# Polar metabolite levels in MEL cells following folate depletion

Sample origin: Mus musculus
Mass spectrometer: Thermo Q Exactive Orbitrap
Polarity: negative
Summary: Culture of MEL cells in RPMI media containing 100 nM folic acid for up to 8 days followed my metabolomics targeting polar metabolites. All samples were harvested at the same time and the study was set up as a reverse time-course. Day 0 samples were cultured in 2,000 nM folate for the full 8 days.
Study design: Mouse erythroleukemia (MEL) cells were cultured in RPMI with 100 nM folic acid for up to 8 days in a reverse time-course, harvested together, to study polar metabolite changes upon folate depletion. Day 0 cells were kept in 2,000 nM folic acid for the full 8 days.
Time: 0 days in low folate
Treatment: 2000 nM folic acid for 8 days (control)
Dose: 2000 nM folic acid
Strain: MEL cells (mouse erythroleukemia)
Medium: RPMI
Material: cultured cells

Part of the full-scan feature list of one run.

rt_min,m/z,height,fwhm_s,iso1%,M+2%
14.41,205.095,6.4e4,23,-,-
14.41,251.016,5.9e4,41,-,-
14.41,505.979,5.9e4,10,-,-
14.41,251.095,5.3e4,20,-,-
14.41,122.033,2.7e4,43,-,-
14.44,94.978,3.1e4,34,-,-
14.44,485.028,2.6e4,20,-,-
14.46,252.486,4.0e4,15,-,-
14.46,237.078,2.9e4,71,-,-
14.51,335.028,5.2e4,38,-,-
14.51,114.936,3.2e4,6,-,-
14.54,347.027,5.6e4,21,-,-
14.56,237.951,2.6e4,31,-,-
14.59,96.978,1.5e5,27,-,-
14.59,125.901,8.1e4,40,-,-
14.61,96.970,5.2e5,48,-,-
14.64,117.020,2.5e5,16,-,-
14.64,313.932,1.2e5,229,-,-
14.66,505.991,5.3e4,64,-,-
14.66,236.954,3.5e4,37,-,-
14.71,235.954,3.2e5,267,-,-
14.79,121.030,1.9e5,25,-,-
14.79,112.936,3.0e4,124,-,-
14.81,320.897,4.7e4,196,-,-
14.86,116.929,4.0e5,18,-,-
14.86,196.904,3.6e4,84,-,-
14.91,272.884,2.1e5,84,-,-
14.91,143.916,2.5e4,21,-,-
14.93,116.929,4.8e5,15,-,-
14.93,117.929,5.9e4,95,-,-
14.96,98.967,1.4e5,149,-,-
14.96,96.978,1.2e5,17,-,-
14.98,128.036,4.8e5,17,-,-
15.01,195.906,1.3e5,204,-,-
15.04,94.978,2.7e4,17,-,-
15.06,84.009,4.0e5,11,-,-
15.06,112.986,1.7e5,50,-,-
15.06,112.938,5.8e4,14,-,-
15.09,298.915,6.5e4,185,-,-
15.09,192.912,4.6e4,74,-,-
15.09,350.862,4.0e4,47,31,-
15.19,116.929,4.0e5,12,-,-
15.21,96.978,1.4e5,24,-,-
15.21,273.884,4.4e4,189,-,-
15.31,125.901,5.7e4,23,-,-
15.36,164.940,3.3e4,208,-,-
15.41,84.009,5.2e5,26,-,-
15.41,116.929,3.8e5,9,-,-
15.46,96.970,4.5e5,12,-,-
15.49,238.893,6.1e4,17,-,-
15.54,116.929,3.7e5,21,-,-
15.56,96.970,4.6e5,12,-,-
15.56,96.978,1.3e5,8,-,-
15.56,318.859,5.3e4,18,-,-
15.56,125.900,5.2e4,11,-,-
15.71,111.009,2.6e5,6,-,-
15.71,117.020,2.4e5,47,6,-
15.71,96.978,1.3e5,32,-,-
15.71,125.900,5.2e4,9,-,-
15.71,74.994,3.0e4,263,-,-
15.74,105.020,1.7e5,20,-,-
15.76,84.009,4.5e5,17,-,-
15.76,220.937,4.3e4,175,-,-
15.91,116.929,3.4e5,17,-,-
15.91,125.901,5.1e4,11,-,-
15.99,135.030,1.6e5,8,-,-
16.01,111.009,2.5e5,20,-,-
16.01,117.020,2.3e5,23,-,-
16.04,128.036,4.5e5,17,-,-
16.04,256.891,5.1e4,196,-,-
16.04,125.900,5.0e4,17,-,-
16.17,125.900,4.6e4,17,-,-
16.22,94.993,4.7e5,114,-,-
16.22,111.009,2.5e5,11,-,-
16.22,117.020,2.1e5,32,-,-
16.22,88.004,9.3e4,173,-,-
16.22,172.918,3.7e4,229,-,-
16.24,105.020,1.7e5,17,-,-
16.27,296.884,3.6e4,191,-,-
16.29,135.030,1.5e5,65,-,-
16.34,84.009,4.2e5,21,-,-
16.34,116.929,3.5e5,12,-,-
16.37,94.984,2.5e4,38,-,-
16.44,94.993,5.1e5,11,-,-
16.44,125.900,4.8e4,18,-,-
16.44,407.904,2.5e4,124,-,-
16.47,96.978,1.3e5,50,-,-
16.49,101.025,2.4e5,71,-,-
16.49,121.030,1.7e5,113,-,-
16.52,111.009,2.5e5,23,-,-
16.57,95.980,2.1e5,53,-,-
16.64,128.036,4.4e5,12,-,-
16.64,116.929,3.4e5,11,-,-
16.64,105.020,1.7e5,30,-,-
16.79,116.929,3.4e5,11,-,-
16.82,125.901,3.7e4,6,-,-
16.84,251.948,2.6e4,154,-,-
16.92,125.900,3.6e4,6,-,-
17.05,105.020,1.7e5,14,-,-
17.07,111.009,2.4e5,92,-,-
17.07,125.900,3.6e4,33,-,-
17.12,117.020,2.1e5,29,-,-
17.12,112.936,4.5e4,204,-,-
17.17,128.036,4.6e5,6,-,-
17.20,110.025,2.2e5,60,-,-
17.25,84.009,3.9e5,8,-,-
17.27,116.929,3.8e5,24,-,-
17.27,406.904,1.1e5,242,-,-
17.32,98.967,1.2e5,98,-,-
17.35,147.030,1.9e5,107,-,-
17.35,105.020,1.8e5,27,-,-
17.35,96.978,1.2e5,23,-,-
17.35,388.856,2.4e4,88,-,-
17.37,90.972,5.1e5,9,-,-
17.37,250.948,2.2e5,201,-,-
17.37,117.020,2.1e5,18,-,-
17.37,144.976,1.1e5,20,-,-
17.37,153.031,2.6e4,345,-,-
17.37,370.845,2.3e4,53,-,-
17.40,116.960,1.2e5,115,-,-
17.42,329.926,3.9e4,159,-,-
17.45,128.036,4.3e5,14,-,-
17.52,90.972,5.0e5,50,-,-
17.57,84.009,4.7e5,63,-,-
17.57,116.929,4.1e5,21,-,-
17.57,94.984,2.5e4,39,-,-
17.60,117.020,2.1e5,14,-,-
17.60,96.978,1.2e5,12,-,-
17.60,392.865,4.0e4,100,-,-
17.60,330.923,2.5e4,139,-,-
17.62,96.970,3.4e5,20,-,-
17.62,288.896,2.4e4,107,-,-
17.65,414.847,3.0e4,140,-,-
17.70,328.926,2.1e5,196,-,-
17.70,125.901,3.9e4,45,-,-
17.73,128.036,4.1e5,9,-,-
17.75,105.020,1.8e5,20,-,-
17.80,117.020,2.2e5,9,-,-
17.80,112.988,5.0e4,63,-,-
17.83,96.970,3.5e5,15,-,-
17.83,110.025,2.3e5,66,-,-
17.85,96.978,1.1e5,12,-,-
17.90,128.036,4.4e5,14,-,-
17.90,99.009,1.4e5,18,-,-
17.90,336.869,3.7e4,101,-,-
17.90,410.838,2.9e4,42,-,-
17.93,117.020,2.1e5,9,-,-
17.93,127.052,4.1e4,387,-,-
17.95,125.901,4.7e4,21,-,-
17.98,96.978,1.1e5,29,-,-
18.03,354.880,6.9e4,139,-,-
18.05,128.036,4.3e5,12,-,-
18.05,96.970,3.5e5,32,-,-
18.05,101.025,2.4e5,27,-,-
18.05,117.020,2.1e5,14,-,-
18.10,116.929,4.2e5,29,-,-
18.10,332.898,4.4e4,145,-,-
18.23,128.036,4.5e5,14,-,-
18.23,172.971,3.3e5,201,-,-
18.23,314.887,9.4e4,196,-,-
18.25,105.020,1.7e5,23,-,-
18.28,254.920,1.2e5,148,-,-
18.28,154.960,1.0e5,187,-,-
18.28,376.862,6.5e4,68,-,-
18.28,125.900,3.4e4,29,-,-
18.30,154.973,3.1e4,94,-,-
18.41,138.020,6.7e4,464,-,-
18.43,294.913,4.0e4,83,-,-
18.46,122.968,2.5e5,235,-,-
18.48,158.909,6.3e4,30,-,-
18.48,160.911,6.0e4,29,-,-
18.48,118.009,2.5e4,125,-,-
18.51,116.929,3.4e5,6,-,-
18.51,156.909,1.9e5,27,-,-
18.51,114.952,4.7e4,268,-,-
18.53,157.910,3.9e4,29,-,-
18.53,316.895,3.7e4,18,-,-
18.53,276.902,3.6e4,89,-,-
18.58,146.966,3.9e5,27,-,-
18.58,382.867,2.4e4,11,-,-
18.61,234.946,4.4e4,36,-,-
18.61,388.866,3.7e4,6,-,-
18.61,300.918,2.8e4,15,-,-
18.61,355.880,2.5e4,14,-,-
18.66,391.869,3.0e4,6,-,-
18.68,88.041,1.3e5,168,-,-
18.68,101.981,9.7e4,18,-,-
18.68,124.041,9.7e4,278,-,-
18.68,194.953,8.4e4,71,-,-
18.68,609.792,4.8e4,7,-,-
18.68,151.041,2.4e4,94,-,-
18.71,129.020,3.7e5,9,-,-
18.71,117.020,2.2e5,133,-,-
18.71,130.088,1.8e5,56,-,-
18.71,100.041,7.8e4,245,-,-
18.71,556.808,7.0e4,9,-,-
18.71,125.036,5.8e4,190,-,-
18.71,662.774,4.4e4,10,-,-
18.71,125.901,4.0e4,21,-,-
18.71,87.020,2.5e4,116,-,-
